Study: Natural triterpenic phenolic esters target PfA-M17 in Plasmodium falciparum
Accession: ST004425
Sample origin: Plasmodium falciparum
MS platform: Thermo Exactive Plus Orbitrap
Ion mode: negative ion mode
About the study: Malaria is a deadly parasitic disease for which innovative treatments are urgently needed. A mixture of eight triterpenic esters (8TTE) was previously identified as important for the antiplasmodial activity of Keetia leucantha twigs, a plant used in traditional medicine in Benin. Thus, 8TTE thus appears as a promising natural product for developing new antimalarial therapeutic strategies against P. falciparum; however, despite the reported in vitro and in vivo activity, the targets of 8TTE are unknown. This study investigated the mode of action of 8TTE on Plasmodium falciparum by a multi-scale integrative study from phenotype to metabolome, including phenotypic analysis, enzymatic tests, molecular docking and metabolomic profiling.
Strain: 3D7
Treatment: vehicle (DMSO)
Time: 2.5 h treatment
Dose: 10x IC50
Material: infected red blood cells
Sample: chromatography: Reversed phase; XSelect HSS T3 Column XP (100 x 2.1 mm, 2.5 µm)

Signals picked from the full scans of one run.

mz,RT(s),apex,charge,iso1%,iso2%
242.211,791,1.9e6,-,-,-
338.065,792,2.5e6,1,10,4
275.020,794,1.2e6,1,10,-
215.016,794,6.8e5,-,-,-
158.118,795,3.1e6,-,-,-
354.060,795,2.6e6,1,11,5
133.017,795,9.0e5,1,11,-
259.129,795,1.9e6,1,11,-
244.154,796,4.1e6,-,-,-
174.956,796,2.3e6,-,-,-
154.087,796,1.1e6,-,-,-
133.016,796,5.7e5,-,-,-
172.097,798,3.2e6,-,-,-
112.985,798,6.6e5,-,-,-
218.139,799,3.7e6,-,-,-
174.956,799,3.1e6,-,-,-
135.011,800,1.1e6,-,-,-
219.086,800,7.8e5,-,-,-
192.095,801,3.8e6,-,-,-
242.211,801,2.7e6,1,15,-
156.102,801,2.4e6,-,-,-
141.016,801,4.0e6,-,-,-
172.097,801,2.9e6,-,-,-
177.076,801,1.7e6,-,-,-
191.087,802,6.9e5,-,-,-
173.045,802,4.0e5,-,-,-
174.956,804,4.1e6,-,-,-
226.144,804,4.0e6,1,13,-
145.050,805,2.3e6,1,7,-
190.054,805,1.1e6,1,12,-
129.019,806,3.2e6,1,5,-
231.178,806,7.0e5,-,-,-
174.040,806,7.0e5,-,-,-
359.290,806,5.5e5,-,-,-
272.222,806,5.2e5,-,-,-
273.094,806,4.5e5,-,-,-
187.097,807,1.3e6,1,10,-
299.269,807,4.6e5,1,22,-
275.087,808,2.5e6,1,10,-
268.227,808,6.5e5,1,16,-
274.165,809,3.5e6,1,14,-
172.097,809,3.0e6,-,-,-
328.248,809,1.3e6,1,23,-
286.165,809,8.8e5,1,15,-
243.061,809,3.9e5,-,-,-
144.102,809,3.9e5,-,-,-
289.164,809,2.2e6,1,15,3
299.232,809,8.7e5,1,19,-
157.086,809,7.1e5,1,11,-
149.008,809,5.5e5,-,-,-
275.149,809,4.7e5,-,-,-
188.056,810,2.0e6,1,7,-
231.061,810,1.9e6,1,9,-
245.077,810,1.4e6,1,10,-
210.149,810,7.5e5,-,-,-
292.175,810,7.4e5,1,15,-
218.139,810,3.7e6,-,-,-
131.071,810,1.3e6,-,-,-
302.196,810,6.7e5,1,17,-
243.122,810,5.8e5,1,15,-
185.081,810,5.1e5,-,-,-
284.222,810,3.9e5,1,16,-
128.017,811,1.1e6,-,-,-
256.191,812,1.2e6,-,-,-
218.139,813,3.6e6,-,-,-
145.013,814,2.1e6,-,-,-
604.067,814,1.1e6,1,18,-
163.024,814,8.3e5,-,-,-
158.081,814,7.2e5,1,8,-
587.027,814,6.0e5,1,20,-
143.034,814,5.9e5,-,-,-
221.065,816,5.2e5,1,9,-
606.072,816,3.3e6,1,18,5
141.016,816,2.9e6,-,-,-
274.165,816,2.9e6,-,-,-
386.032,816,6.6e5,1,12,10
376.134,816,4.9e5,1,16,-
199.006,817,6.2e5,1,10,-
212.128,820,8.8e5,1,12,-
232.045,820,7.9e5,1,7,-
272.149,820,3.9e5,1,14,-
233.102,820,4.2e6,-,-,-
172.097,820,2.2e6,-,-,-
161.045,820,8.9e5,-,-,-
274.165,821,3.4e6,-,-,-
260.149,821,1.6e6,1,13,-
275.016,821,1.4e6,-,-,-
172.133,821,1.2e6,1,10,-
142.087,821,1.1e6,1,8,-
155.071,821,9.4e5,1,9,-
228.159,821,7.9e5,-,-,-
182.118,821,7.3e5,1,10,-
245.077,821,6.8e5,1,10,-
127.076,821,6.6e5,-,-,-
175.060,821,4.6e5,-,-,-
206.118,821,4.1e5,-,-,-
314.232,821,3.8e5,1,17,-
218.139,822,4.2e6,-,-,-
159.065,822,2.6e6,1,7,-
145.050,822,2.1e6,1,7,-
